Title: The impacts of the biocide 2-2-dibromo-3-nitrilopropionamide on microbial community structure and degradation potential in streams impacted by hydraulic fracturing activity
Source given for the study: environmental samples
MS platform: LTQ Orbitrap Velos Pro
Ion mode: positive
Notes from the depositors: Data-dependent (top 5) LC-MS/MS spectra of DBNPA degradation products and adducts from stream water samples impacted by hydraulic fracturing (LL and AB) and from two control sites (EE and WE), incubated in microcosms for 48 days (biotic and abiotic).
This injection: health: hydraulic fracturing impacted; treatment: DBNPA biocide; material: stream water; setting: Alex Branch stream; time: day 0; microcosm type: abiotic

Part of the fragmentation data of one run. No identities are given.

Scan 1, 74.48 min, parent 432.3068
387.179 (100), 267.123 (41), 387.090 (21), 414.080 (17), 387.200 (12), 418.087 (8), 369.169 (7), 281.102 (5)

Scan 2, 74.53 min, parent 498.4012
453.345 (100), 481.340 (45), 480.357 (14), 470.373 (12), 371.303 (7), 286.315 (7), 387.338 (6), 140.938 (6), 377.793 (6), 312.218 (6), 426.296 (6), 133.915 (6), 150.997 (5), 433.396 (5), 126.951 (5), 240.262 (5), 316.846 (5)

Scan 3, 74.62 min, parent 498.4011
481.338 (100), 481.302 (45), 337.212 (41), 482.342 (37), 354.238 (27), 355.222 (22), 382.233 (20), 482.285 (19), 391.743 (16), 371.265 (13), 255.170 (12), 454.347 (11), 481.103 (10), 372.248 (9), 455.028 (7), 454.289 (6), 392.244 (6), 371.301 (4), 368.251 (4)

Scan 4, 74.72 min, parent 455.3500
436.336 (100), 455.350 (72), 209.165 (17), 337.232 (17), 210.168 (16), 336.228 (6), 418.326 (6), 226.191 (5), 227.195 (5)

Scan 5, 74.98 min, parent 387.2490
370.242 (100), 356.226 (31), 338.216 (17)

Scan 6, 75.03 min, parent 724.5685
524.117 (100), 523.113 (39), 506.106 (27), 679.409 (13), 684.839 (10), 505.103 (9), 671.051 (8), 706.927 (8), 383.396 (7), 706.028 (7), 397.069 (7), 706.154 (7), 716.912 (6), 706.208 (6), 702.734 (6), 456.969 (6), 306.856 (6), 637.807 (6), 236.202 (6), 322.357 (5), 263.767 (5), 269.058 (5)

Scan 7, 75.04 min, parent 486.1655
468.305 (100), 337.212 (52), 355.223 (51), 467.323 (45), 469.310 (35), 354.239 (33), 338.216 (16), 244.202 (11), 356.226 (11), 358.270 (10), 468.083 (10), 450.295 (6), 359.273 (5), 245.185 (5), 336.229 (5), 210.149 (4)

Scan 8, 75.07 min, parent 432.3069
387.179 (100), 414.080 (26), 267.123 (24), 387.200 (19), 387.090 (18), 418.087 (12), 369.170 (8), 281.102 (5)

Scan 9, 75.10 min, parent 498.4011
453.346 (100), 481.340 (52), 480.357 (10), 470.374 (10), 480.127 (8), 354.239 (7), 205.145 (6), 473.994 (6), 454.707 (5), 396.931 (5), 302.295 (5), 169.220 (5), 147.042 (5), 315.799 (5), 352.975 (4), 416.781 (4)

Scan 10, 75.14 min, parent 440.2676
413.077 (100), 424.317 (46), 412.093 (24), 422.114 (22), 395.066 (19), 423.333 (13), 354.239 (13), 244.202 (8), 337.212 (7), 395.300 (7), 202.050 (7), 423.117 (5), 314.280 (5)

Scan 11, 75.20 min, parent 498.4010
481.338 (100), 481.302 (49), 337.212 (35), 355.223 (27), 482.342 (24), 354.239 (23), 482.285 (22), 382.234 (21), 454.347 (15), 391.743 (14), 372.248 (11), 481.103 (10), 255.169 (10), 371.265 (9), 455.032 (9), 454.171 (9), 480.986 (8), 454.292 (6), 210.149 (5), 453.342 (5), 244.201 (5), 227.175 (5), 471.349 (5), 464.273 (5), 368.258 (4), 351.052 (4)

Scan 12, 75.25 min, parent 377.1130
349.082 (100), 377.113 (50), 331.071 (19), 321.051 (11)

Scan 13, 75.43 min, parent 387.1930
331.132 (100), 369.240 (68), 355.225 (19), 337.214 (19)

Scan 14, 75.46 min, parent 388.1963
369.238 (100), 370.242 (79), 355.223 (28), 332.134 (26), 356.226 (20), 337.212 (16), 338.215 (14), 331.130 (11)

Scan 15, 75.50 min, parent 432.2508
388.197 (100), 387.193 (13), 322.916 (7), 320.919 (5)

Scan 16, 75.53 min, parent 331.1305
175.016 (100), 276.071 (65), 275.068 (49), 176.019 (46), 232.082 (23), 231.078 (21), 322.751 (11), 228.050 (11), 322.249 (11), 303.076 (10), 227.047 (9), 210.149 (7), 281.701 (7), 181.026 (6), 202.050 (6), 267.722 (6), 232.039 (6), 282.204 (5), 326.280 (5)

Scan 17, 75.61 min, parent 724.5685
524.117 (100), 523.113 (47), 506.106 (27), 505.105 (15), 679.408 (14), 670.065 (8), 336.215 (7), 664.419 (5), 706.204 (5), 226.068 (5), 285.152 (5), 721.951 (5), 603.114 (5), 689.086 (5), 325.082 (5), 493.263 (5), 397.312 (4), 192.158 (4), 291.856 (4)

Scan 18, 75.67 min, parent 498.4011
453.346 (100), 481.340 (46), 480.129 (14), 480.357 (14), 383.237 (7), 354.240 (7), 453.308 (7), 470.372 (7), 429.702 (5), 440.496 (5), 409.436 (5), 432.308 (5), 395.056 (5), 261.064 (4), 169.828 (4), 375.679 (4)

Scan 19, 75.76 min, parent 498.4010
481.338 (100), 481.302 (52), 337.212 (37), 354.239 (26), 482.344 (25), 355.224 (24), 382.234 (23), 454.349 (18), 482.286 (18), 371.266 (14), 391.743 (12), 255.171 (11), 481.107 (10), 455.030 (9), 480.987 (7), 482.316 (7), 372.250 (7), 272.196 (7), 453.341 (6), 454.290 (5), 244.200 (5), 213.085 (5), 482.774 (5), 153.032 (5), 159.919 (4), 474.982 (4)

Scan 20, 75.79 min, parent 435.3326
336.228 (100), 226.191 (50), 337.232 (42), 417.322 (38), 209.165 (24), 418.326 (22), 435.333 (21), 210.149 (18), 227.195 (12), 326.280 (7), 210.168 (5), 335.244 (5), 228.159 (4)

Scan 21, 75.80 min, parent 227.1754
210.168 (100), 164.146 (45), 100.112 (5)

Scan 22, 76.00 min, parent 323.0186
323.019 (100), 304.024 (83), 305.028 (12), 295.024 (11), 251.034 (8)

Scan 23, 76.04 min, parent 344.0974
209.165 (100), 227.176 (50), 265.887 (33), 108.044 (32), 264.879 (30), 335.092 (20), 325.296 (18), 326.280 (17), 263.889 (16), 262.882 (14), 298.070 (12), 326.207 (8), 344.095 (5)

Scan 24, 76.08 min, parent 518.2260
488.077 (100), 439.116 (46), 233.094 (23), 489.080 (23), 460.082 (11), 177.068 (10), 440.120 (9), 311.081 (6), 241.040 (5), 219.078 (5), 269.071 (4), 470.066 (4), 185.013 (4)

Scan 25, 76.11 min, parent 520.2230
439.116 (100), 489.080 (40), 503.087 (40), 233.094 (31), 235.091 (26), 476.145 (25), 440.119 (25), 313.078 (15), 490.083 (15), 271.067 (14), 243.036 (14), 474.969 (13), 187.010 (12), 179.065 (10), 177.068 (10), 503.394 (7), 502.055 (7), 345.104 (6), 502.105 (5), 151.034 (5), 461.086 (5), 425.040 (5), 441.122 (4), 221.075 (4)

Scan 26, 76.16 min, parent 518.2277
488.079 (100), 489.082 (58), 440.122 (21), 460.083 (7), 439.119 (7), 233.095 (6), 177.069 (5), 470.065 (4), 461.087 (4)

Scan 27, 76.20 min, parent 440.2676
377.199 (100), 412.095 (42), 422.113 (40), 211.027 (27), 413.076 (24), 395.124 (19), 193.017 (18), 395.211 (13), 422.301 (13), 395.066 (12), 202.050 (9), 354.239 (8), 412.072 (8), 355.223 (8), 395.193 (7)

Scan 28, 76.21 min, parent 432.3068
387.195 (100), 387.174 (19), 414.080 (15), 267.123 (13), 387.090 (11), 418.087 (5)

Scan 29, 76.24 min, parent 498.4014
453.346 (100), 481.341 (61), 480.355 (14), 337.215 (10), 371.305 (7), 470.375 (6), 146.887 (5), 207.153 (5), 276.339 (5), 278.313 (5), 360.210 (5), 336.973 (5), 387.886 (5), 376.040 (4), 311.740 (4), 155.960 (4), 171.069 (4)

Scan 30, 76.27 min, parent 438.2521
393.194 (100), 183.174 (25), 338.235 (17), 337.232 (11), 419.329 (9), 227.195 (6), 375.184 (4)

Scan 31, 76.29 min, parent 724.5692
524.117 (100), 523.113 (33), 679.409 (21), 506.108 (20), 505.102 (8), 706.107 (7), 502.247 (6), 574.028 (6), 706.206 (6), 570.007 (6), 415.451 (5), 708.352 (5), 271.066 (5), 362.146 (5), 214.083 (5), 354.771 (5), 235.972 (5), 295.688 (5), 330.303 (5)

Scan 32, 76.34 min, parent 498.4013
481.337 (100), 481.301 (44), 337.211 (34), 354.238 (26), 482.343 (25), 355.222 (24), 382.233 (17), 482.286 (15), 481.102 (14), 480.984 (10), 371.266 (10), 454.346 (9), 255.170 (9), 372.249 (9), 482.313 (8), 272.196 (6), 454.172 (6), 454.290 (6), 482.058 (5), 471.352 (4), 368.252 (4), 244.203 (4)

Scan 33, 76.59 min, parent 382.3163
103.075 (100), 337.212 (43), 175.133 (30), 350.066 (25), 364.081 (19), 354.239 (11), 337.259 (8), 210.149 (5)

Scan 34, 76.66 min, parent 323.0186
304.024 (100), 323.019 (88), 305.028 (21), 295.024 (11), 251.034 (9)

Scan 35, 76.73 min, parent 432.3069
387.195 (100), 387.174 (27), 267.123 (24), 414.080 (20), 387.090 (20), 418.087 (8)

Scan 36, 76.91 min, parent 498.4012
454.170 (100), 481.338 (28), 481.302 (16), 337.211 (12), 482.343 (9), 355.222 (8), 354.238 (7), 481.104 (6), 382.234 (5), 482.285 (5)

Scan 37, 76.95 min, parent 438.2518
338.234 (100), 183.174 (67), 337.232 (54), 393.194 (53), 419.329 (52), 227.195 (32), 226.191 (25), 412.082 (24), 420.098 (17), 307.202 (16), 211.152 (14), 228.198 (13), 210.168 (12), 410.077 (12), 209.165 (11), 339.237 (10), 202.050 (9), 358.879 (8), 336.229 (7), 357.877 (7), 409.867 (7), 420.286 (6), 210.149 (6), 355.225 (5), 211.172 (5), 304.060 (5), 420.332 (5), 359.876 (4)

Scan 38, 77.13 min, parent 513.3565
468.301 (100), 382.235 (58), 337.214 (40), 495.085 (32), 495.356 (30), 495.320 (30), 355.224 (19), 354.240 (17), 467.325 (12), 272.199 (10), 495.120 (8), 450.298 (7), 485.337 (5), 210.151 (5), 468.365 (5), 497.114 (4)

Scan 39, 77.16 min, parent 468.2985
450.316 (100), 337.212 (44), 440.124 (24), 355.242 (22), 354.239 (18), 338.216 (17), 423.331 (15), 449.312 (15), 336.228 (12), 210.149 (11), 449.349 (8), 450.026 (8), 450.352 (6), 425.029 (5), 209.165 (5), 451.301 (5)

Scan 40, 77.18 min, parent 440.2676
377.199 (100), 422.114 (27), 211.027 (24), 395.124 (23), 412.096 (20), 193.017 (19), 395.210 (15), 422.302 (14), 413.076 (12), 355.223 (9), 412.075 (8), 395.067 (6), 337.213 (6), 202.050 (6), 423.241 (5), 120.995 (4)

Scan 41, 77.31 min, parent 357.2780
242.139 (100), 348.242 (59), 339.230 (41), 226.144 (32), 339.214 (28), 347.739 (22), 322.035 (18), 114.091 (11), 339.190 (10), 229.084 (10), 348.744 (8), 169.027 (8), 250.154 (8), 339.063 (7), 197.033 (7), 310.789 (6), 224.129 (6), 282.696 (6), 340.045 (6), 291.198 (6), 215.163 (6), 315.658 (5), 347.035 (5), 144.885 (5), 202.008 (5), 182.946 (5), 334.229 (5), 133.958 (4)

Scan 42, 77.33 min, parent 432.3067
387.195 (100), 387.175 (35), 414.080 (33), 387.090 (27), 267.123 (20), 418.087 (9), 249.112 (4)

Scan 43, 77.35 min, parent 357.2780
340.223 (100), 341.207 (53), 323.196 (42), 350.227 (6), 340.262 (5), 243.142 (5), 242.139 (4)

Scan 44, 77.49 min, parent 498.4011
481.338 (100), 481.301 (46), 337.212 (33), 482.342 (30), 454.169 (27), 354.239 (24), 454.346 (24), 355.222 (23), 382.233 (23), 482.285 (18), 372.248 (14), 371.266 (12), 481.103 (11), 255.170 (9), 391.744 (9), 453.341 (8), 471.351 (7), 454.288 (6), 316.860 (5), 272.196 (5), 312.976 (5), 268.299 (5), 314.724 (4), 216.182 (4), 189.822 (4), 449.895 (4), 142.937 (4), 463.284 (4)

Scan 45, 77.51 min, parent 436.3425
336.228 (100), 226.192 (48), 337.232 (44), 436.337 (40), 417.323 (35), 209.165 (24), 418.326 (22), 210.149 (17), 227.195 (12), 335.244 (6), 210.168 (6), 326.281 (5)

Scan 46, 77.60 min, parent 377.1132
349.082 (100), 377.113 (53), 331.071 (19), 321.051 (11)

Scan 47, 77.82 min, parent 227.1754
210.168 (100), 164.145 (5), 216.077 (5)

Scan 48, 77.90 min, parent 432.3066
387.195 (100), 414.080 (48), 387.177 (40), 387.090 (27), 267.123 (18), 418.087 (14), 312.298 (10), 249.112 (6), 388.091 (4)

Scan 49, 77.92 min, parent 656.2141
611.157 (100), 600.257 (18), 611.471 (16), 555.130 (15), 633.883 (11), 596.524 (11), 638.118 (11), 353.188 (9), 544.195 (6), 415.251 (5)

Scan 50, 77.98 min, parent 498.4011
453.345 (100), 481.340 (29), 390.061 (27), 453.071 (18), 480.117 (12), 480.357 (11), 354.238 (6), 391.065 (6), 337.215 (6)

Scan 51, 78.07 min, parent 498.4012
481.338 (100), 481.301 (74), 390.058 (39), 337.212 (30), 382.233 (30), 482.342 (28), 391.061 (27), 355.222 (23), 482.285 (23), 454.170 (20), 354.238 (19), 454.050 (18), 372.248 (12), 371.266 (11), 481.223 (11), 417.141 (10), 431.169 (10), 481.100 (10), 454.345 (9), 454.075 (9), 255.171 (9), 455.028 (8), 335.218 (7), 471.349 (7), 453.339 (7), 461.172 (7), 481.127 (6), 463.290 (5)
